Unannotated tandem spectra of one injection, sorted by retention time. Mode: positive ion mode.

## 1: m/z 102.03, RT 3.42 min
78.998: 45 / 79.018: 999 / 83.010: 143 / 84.053: 31 / 88.001: 127 / 88.024: 299 / 90.024: 32 / 97.008: 167

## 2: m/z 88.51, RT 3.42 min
76.999: 441 / 77.989: 28 / 79.022: 58 / 86.004: 999

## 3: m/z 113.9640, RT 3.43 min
79.055: 37 / 86.061: 29 / 90.948: 999 / 91.002: 45 / 91.058: 123 / 92.876: 21 / 96.081: 37 / 97.066: 27 / 108.959: 44 / 113.964: 455

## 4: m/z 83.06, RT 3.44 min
80.035: 222 / 83.061: 999

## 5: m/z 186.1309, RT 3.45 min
75.027: 241 / 77.006: 66 / 79.022: 197 / 83.086: 13 / 93.037: 253 / 95.016: 125 / 107.053: 79 / 121.068: 55 / 127.094: 116 / 145.104: 269 / 162.908: 24 / 163.115: 999 / 181.126: 30

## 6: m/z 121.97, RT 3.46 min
80.946: 679 / 98.956: 171 / 116.966: 999

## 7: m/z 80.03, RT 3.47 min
76.999: 999 / 77.989: 409

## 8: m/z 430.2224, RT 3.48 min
116.071: 999 / 151.075: 348 / 165.091: 162 / 174.068: 63 / 177.091: 14 / 189.091: 578 / 191.106: 16 / 206.119: 19 / 264.121: 13 / 269.152: 14 / 296.141: 48 / 314.153: 15 / 327.159: 315 / 329.174: 72 / 338.700: 12 / 370.201: 179 / 400.228: 14 / 430.222: 565

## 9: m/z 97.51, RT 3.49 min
76.999: 475 / 79.022: 81 / 79.055: 18 / 86.004: 999 / 90.948: 29 / 95.009: 258

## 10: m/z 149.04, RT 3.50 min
79.950: 90 / 93.034: 52 / 93.070: 36 / 115.970: 196 / 121.029: 999 / 121.101: 42 / 121.966: 118 / 131.049: 50 / 138.986: 122

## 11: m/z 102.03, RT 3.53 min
78.997: 50 / 79.018: 999 / 83.011: 61 / 88.001: 235 / 88.024: 124 / 97.008: 352

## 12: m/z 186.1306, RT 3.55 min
75.027: 283 / 77.006: 95 / 79.022: 260 / 81.001: 12 / 83.086: 12 / 89.042: 21 / 93.037: 319 / 94.926: 11 / 95.016: 136 / 107.053: 85 / 121.068: 61 / 127.094: 139 / 130.123: 19 / 145.104: 380 / 163.115: 999 / 181.126: 24

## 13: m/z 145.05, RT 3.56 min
75.027: 28 / 77.006: 17 / 78.998: 9 / 79.022: 65 / 79.042: 8 / 84.960: 32 / 93.037: 30 / 95.016: 12 / 97.008: 11 / 103.956: 75 / 104.009: 17 / 107.973: 8 / 111.031: 7 / 118.040: 56 / 121.966: 631 / 122.019: 342 / 136.050: 50 / 145.051: 999

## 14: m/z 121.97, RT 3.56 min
80.946: 687 / 98.956: 198 / 116.966: 999

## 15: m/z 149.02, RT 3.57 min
93.034: 6 / 111.044: 6 / 115.970: 30 / 121.029: 141 / 121.040: 22 / 121.966: 19 / 131.049: 13 / 138.986: 22 / 149.023: 999

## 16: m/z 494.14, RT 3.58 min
100.112: 104 / 121.088: 50 / 122.092: 33 / 136.076: 35 / 149.071: 999 / 149.083: 214 / 150.075: 541 / 162.079: 261 / 163.082: 119 / 280.140: 48 / 282.123: 339 / 283.127: 928 / 284.129: 45 / 285.132: 34 / 296.138: 44 / 297.147: 413 / 298.150: 944 / 300.155: 52

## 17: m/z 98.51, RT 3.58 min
76.999: 86 / 77.999: 146 / 79.022: 10 / 79.055: 16 / 80.946: 61 / 81.070: 107 / 86.004: 240 / 87.005: 999 / 90.948: 77 / 95.009: 96 / 96.010: 88

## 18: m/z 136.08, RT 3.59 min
84.960: 188 / 94.952: 41 / 108.081: 999 / 116.966: 52 / 122.934: 47

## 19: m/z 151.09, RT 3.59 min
108.081: 24 / 121.089: 103 / 122.097: 47 / 136.076: 999

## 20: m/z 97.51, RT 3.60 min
75.054: 12 / 76.999: 502 / 79.022: 79 / 79.055: 15 / 86.004: 999 / 95.009: 297

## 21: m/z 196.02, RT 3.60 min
105.045: 22 / 120.044: 18 / 133.040: 70 / 136.039: 22 / 148.063: 447 / 149.035: 34 / 163.050: 999 / 164.058: 651 / 178.020: 174 / 179.027: 69 / 181.006: 59

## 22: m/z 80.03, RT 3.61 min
76.999: 999 / 77.989: 129

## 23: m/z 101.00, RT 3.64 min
77.997: 48 / 82.012: 101 / 83.050: 999 / 86.004: 161 / 87.002: 215 / 89.003: 182 / 91.017: 54 / 101.004: 208

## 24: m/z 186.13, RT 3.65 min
75.027: 237 / 77.006: 80 / 79.022: 246 / 81.001: 10 / 89.042: 41 / 93.037: 306 / 95.016: 121 / 107.053: 111 / 117.073: 12 / 121.068: 43 / 127.094: 122 / 130.122: 12 / 135.083: 18 / 145.104: 329 / 163.115: 999 / 181.125: 33

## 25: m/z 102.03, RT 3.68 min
77.087: 24 / 78.995: 45 / 79.019: 999 / 83.010: 66 / 84.053: 36 / 88.000: 100 / 88.024: 286 / 91.001: 34 / 97.008: 145

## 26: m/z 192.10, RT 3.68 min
79.055: 45 / 105.034: 21 / 107.050: 64 / 132.044: 17 / 133.029: 185 / 140.982: 12 / 150.055: 999 / 167.977: 15 / 168.977: 39 / 192.102: 539

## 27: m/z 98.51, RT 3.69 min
76.999: 92 / 77.999: 230 / 79.022: 14 / 79.055: 22 / 80.946: 37 / 81.070: 179 / 86.004: 243 / 87.005: 999 / 90.948: 66 / 95.009: 57 / 96.010: 56

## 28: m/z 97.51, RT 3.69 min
76.999: 479 / 79.022: 101 / 79.055: 21 / 86.004: 999 / 95.009: 275

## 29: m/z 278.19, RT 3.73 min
174.091: 999 / 196.019: 12 / 216.102: 70 / 232.070: 34 / 232.144: 10 / 233.073: 201 / 233.128: 165

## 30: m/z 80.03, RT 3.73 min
76.999: 999 / 77.989: 324

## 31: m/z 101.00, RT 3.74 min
77.997: 45 / 82.012: 246 / 83.050: 999 / 86.004: 136 / 87.002: 71 / 96.007: 49 / 98.974: 35 / 101.004: 150

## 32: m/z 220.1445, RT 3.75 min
134.096: 120 / 135.092: 372 / 147.056: 80 / 161.071: 715 / 162.091: 10 / 178.098: 382 / 189.102: 545 / 205.159: 46 / 220.145: 999

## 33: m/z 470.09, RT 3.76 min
121.089: 45 / 136.076: 87 / 149.071: 999 / 149.084: 208 / 162.079: 220 / 266.128: 30 / 267.136: 34 / 268.145: 45 / 278.129: 43 / 279.137: 65 / 282.124: 817 / 296.139: 43 / 297.147: 813 / 328.111: 30

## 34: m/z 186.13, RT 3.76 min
75.027: 244 / 77.006: 85 / 79.022: 212 / 81.071: 57 / 83.086: 35 / 89.042: 33 / 93.037: 279 / 95.016: 119 / 107.053: 100 / 117.073: 11 / 121.068: 43 / 123.117: 15 / 127.094: 147 / 133.101: 15 / 135.084: 24 / 145.104: 342 / 163.115: 999 / 181.126: 38

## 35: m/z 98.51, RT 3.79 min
76.999: 59 / 78.000: 115 / 79.022: 11 / 79.055: 23 / 80.946: 54 / 81.070: 150 / 86.004: 220 / 87.005: 999 / 90.948: 72 / 95.009: 92 / 96.010: 107

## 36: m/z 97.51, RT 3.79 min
76.999: 481 / 77.989: 22 / 79.022: 89 / 79.992: 14 / 86.004: 999 / 95.009: 285

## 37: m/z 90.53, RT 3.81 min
79.019: 999 / 84.946: 57 / 88.005: 744 / 88.024: 242

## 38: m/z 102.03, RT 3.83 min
79.018: 999 / 82.012: 34 / 83.010: 32 / 84.053: 54 / 88.001: 59 / 88.024: 304 / 91.002: 50 / 97.008: 60

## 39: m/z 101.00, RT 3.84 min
77.997: 59 / 82.012: 406 / 83.050: 999 / 86.004: 79 / 87.002: 280 / 89.003: 95 / 101.004: 218

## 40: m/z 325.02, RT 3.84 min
84.942: 21 / 128.053: 17 / 129.964: 18 / 132.057: 22 / 148.063: 14 / 164.058: 10 / 165.066: 435 / 174.058: 20 / 193.097: 11 / 206.036: 20 / 208.034: 23 / 231.002: 73 / 243.003: 113 / 259.992: 140 / 271.993: 23 / 274.998: 11 / 276.995: 999 / 279.116: 12

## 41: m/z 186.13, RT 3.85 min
75.027: 235 / 77.006: 105 / 79.022: 251 / 81.001: 11 / 89.042: 32 / 93.037: 251 / 95.016: 121 / 107.053: 73 / 117.073: 13 / 121.068: 49 / 127.094: 109 / 136.076: 45 / 145.104: 271 / 151.099: 32 / 163.115: 999 / 180.035: 92 / 181.126: 43

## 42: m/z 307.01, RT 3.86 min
84.943: 44 / 129.964: 20 / 132.057: 40 / 136.039: 23 / 148.063: 24 / 165.066: 727 / 170.060: 20 / 206.037: 36 / 208.033: 37 / 231.003: 95 / 243.003: 110 / 259.993: 254 / 271.993: 24 / 276.995: 999

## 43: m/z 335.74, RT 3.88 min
84.081: 999 / 100.113: 169 / 194.600: 26 / 272.527: 27 / 335.743: 603

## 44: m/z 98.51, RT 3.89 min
76.999: 51 / 77.999: 142 / 79.022: 11 / 79.055: 16 / 80.946: 42 / 81.070: 110 / 86.004: 186 / 87.005: 999 / 90.948: 97 / 95.009: 50 / 96.010: 73

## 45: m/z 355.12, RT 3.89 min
121.089: 14 / 136.076: 44 / 149.071: 529 / 149.083: 117 / 162.079: 95 / 267.136: 19 / 268.143: 14 / 278.130: 15 / 279.136: 16 / 280.107: 41 / 281.116: 178 / 282.123: 526 / 296.139: 370 / 297.147: 999 / 328.112: 67 / 355.122: 527

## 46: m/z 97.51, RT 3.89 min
76.999: 618 / 79.022: 77 / 86.004: 999 / 94.083: 18 / 95.009: 247

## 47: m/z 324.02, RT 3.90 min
132.056: 17 / 165.066: 145 / 166.069: 315 / 207.039: 25 / 230.009: 26 / 242.009: 108 / 246.995: 13 / 258.998: 119 / 270.999: 18 / 274.999: 100 / 276.002: 999 / 286.277: 17

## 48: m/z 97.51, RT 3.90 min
76.999: 453 / 79.022: 35 / 79.055: 45 / 86.004: 999 / 90.948: 17 / 95.009: 284

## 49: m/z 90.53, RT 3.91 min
79.018: 999 / 87.005: 93 / 88.005: 972 / 88.024: 561

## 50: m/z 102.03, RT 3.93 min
79.018: 999 / 84.053: 64 / 88.001: 155 / 88.024: 344 / 90.002: 32 / 91.001: 49 / 97.008: 185

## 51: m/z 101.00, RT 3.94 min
77.997: 39 / 78.076: 37 / 82.012: 267 / 83.050: 999 / 83.086: 32 / 84.090: 43 / 86.004: 81 / 87.002: 168 / 89.003: 147 / 96.007: 63 / 101.004: 287

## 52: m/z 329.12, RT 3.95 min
98.984: 23 / 121.089: 76 / 136.076: 130 / 149.071: 999 / 162.079: 202 / 182.063: 75 / 252.114: 28 / 266.129: 23 / 267.137: 60 / 268.145: 26 / 278.129: 25 / 279.136: 27 / 282.124: 899 / 283.126: 52 / 296.136: 94 / 297.147: 517 / 298.151: 29 / 314.090: 23

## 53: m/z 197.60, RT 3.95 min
77.112: 45 / 94.048: 57 / 107.087: 46 / 109.045: 288 / 110.060: 107 / 123.024: 403 / 134.070: 82 / 147.061: 57 / 163.092: 51 / 173.076: 50 / 174.079: 85 / 174.975: 60 / 179.107: 59 / 187.087: 999 / 189.096: 199 / 191.086: 290

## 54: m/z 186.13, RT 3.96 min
75.027: 269 / 77.006: 82 / 79.022: 238 / 83.086: 22 / 89.042: 42 / 93.037: 259 / 95.016: 125 / 107.053: 92 / 117.073: 20 / 121.068: 47 / 127.094: 118 / 135.084: 19 / 145.104: 325 / 163.115: 999 / 181.125: 29

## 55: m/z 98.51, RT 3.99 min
76.999: 76 / 77.999: 124 / 79.055: 31 / 80.946: 33 / 81.071: 93 / 86.004: 199 / 87.005: 999 / 90.948: 76 / 95.009: 65 / 96.010: 76

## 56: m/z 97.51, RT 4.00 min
76.999: 475 / 79.022: 71 / 79.055: 24 / 86.004: 999 / 95.009: 269

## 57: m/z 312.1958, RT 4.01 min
81.070: 168 / 95.086: 59 / 107.050: 40 / 107.086: 46 / 109.101: 19 / 133.065: 912 / 145.065: 78 / 147.080: 38 / 157.065: 272 / 159.080: 204 / 171.080: 52 / 183.080: 113 / 185.096: 42 / 197.096: 172 / 211.112: 52 / 227.143: 999 / 253.159: 662 / 255.093: 74

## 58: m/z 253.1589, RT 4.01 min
81.071: 30 / 93.070: 25 / 95.086: 12 / 107.049: 19 / 107.086: 54 / 109.101: 27 / 133.065: 81 / 145.065: 54 / 157.065: 226 / 159.080: 65 / 171.080: 39 / 183.080: 90 / 185.096: 11 / 197.096: 142 / 197.117: 27 / 198.105: 22 / 211.112: 51 / 253.159: 999

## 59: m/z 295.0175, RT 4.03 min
82.066: 12 / 232.999: 315 / 234.006: 70 / 279.995: 999 / 295.018: 877

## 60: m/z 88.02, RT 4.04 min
76.999: 452 / 79.022: 81 / 85.007: 37 / 86.004: 999 / 88.022: 85

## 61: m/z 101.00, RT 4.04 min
77.997: 51 / 82.012: 252 / 83.050: 999 / 86.004: 41 / 87.002: 241 / 89.002: 102 / 96.007: 47 / 101.004: 179

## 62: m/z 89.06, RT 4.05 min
76.999: 44 / 77.999: 239 / 86.004: 105 / 87.005: 999

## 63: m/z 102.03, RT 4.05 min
79.018: 999 / 83.010: 35 / 84.053: 57 / 88.001: 116 / 88.024: 266 / 91.001: 41 / 97.008: 65

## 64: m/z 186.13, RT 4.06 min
75.027: 255 / 77.006: 84 / 79.022: 233 / 83.086: 20 / 89.042: 30 / 93.037: 232 / 95.016: 110 / 107.053: 93 / 117.073: 15 / 121.068: 40 / 127.094: 114 / 135.084: 18 / 145.104: 311 / 163.115: 999 / 181.125: 28

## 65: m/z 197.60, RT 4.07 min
110.060: 102 / 123.024: 527 / 133.065: 122 / 187.086: 999 / 191.087: 96

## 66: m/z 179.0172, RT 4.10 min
90.999: 58 / 101.004: 999 / 109.996: 51 / 119.086: 105 / 134.957: 625 / 137.964: 82 / 150.951: 580 / 152.967: 102 / 155.975: 239 / 161.096: 76 / 168.961: 123

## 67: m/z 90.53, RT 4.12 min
76.516: 97 / 79.018: 999 / 85.723: 39 / 87.506: 48 / 88.005: 655 / 88.024: 531

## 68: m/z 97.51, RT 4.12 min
76.999: 384 / 79.022: 72 / 79.055: 28 / 82.010: 15 / 86.004: 999 / 95.009: 168

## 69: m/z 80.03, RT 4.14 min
76.999: 999 / 77.989: 340 / 78.014: 61

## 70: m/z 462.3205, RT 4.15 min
81.067: 13 / 98.097: 659 / 99.105: 205 / 100.113: 254 / 131.027: 13 / 149.071: 33 / 201.175: 16 / 253.161: 17 / 297.147: 31 / 330.317: 18 / 333.266: 23 / 374.304: 213 / 389.329: 406 / 421.318: 82 / 444.310: 34 / 462.321: 999

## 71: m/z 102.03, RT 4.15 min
79.018: 999 / 88.000: 99 / 88.024: 280 / 91.002: 48 / 97.008: 34

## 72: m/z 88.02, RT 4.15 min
76.999: 472 / 77.989: 42 / 79.022: 49 / 85.008: 24 / 86.004: 999 / 88.022: 138

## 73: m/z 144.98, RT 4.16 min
75.027: 47 / 77.006: 59 / 79.022: 134 / 81.001: 14 / 84.960: 26 / 93.037: 65 / 95.017: 45 / 103.956: 127 / 104.009: 11 / 121.966: 999 / 122.019: 273 / 144.983: 24

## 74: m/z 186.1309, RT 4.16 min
75.027: 248 / 77.006: 89 / 79.022: 220 / 81.001: 16 / 83.086: 25 / 89.042: 30 / 93.037: 255 / 95.016: 116 / 107.053: 95 / 117.073: 14 / 121.068: 54 / 127.094: 131 / 135.084: 20 / 145.104: 304 / 163.115: 999 / 181.126: 42

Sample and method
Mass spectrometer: Q Exactive
Sample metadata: material: mixture of 137 standard compounds; method: Q Exactive; run type: standard; dose: 1 uM
Project: 137 Standarts QE No Background
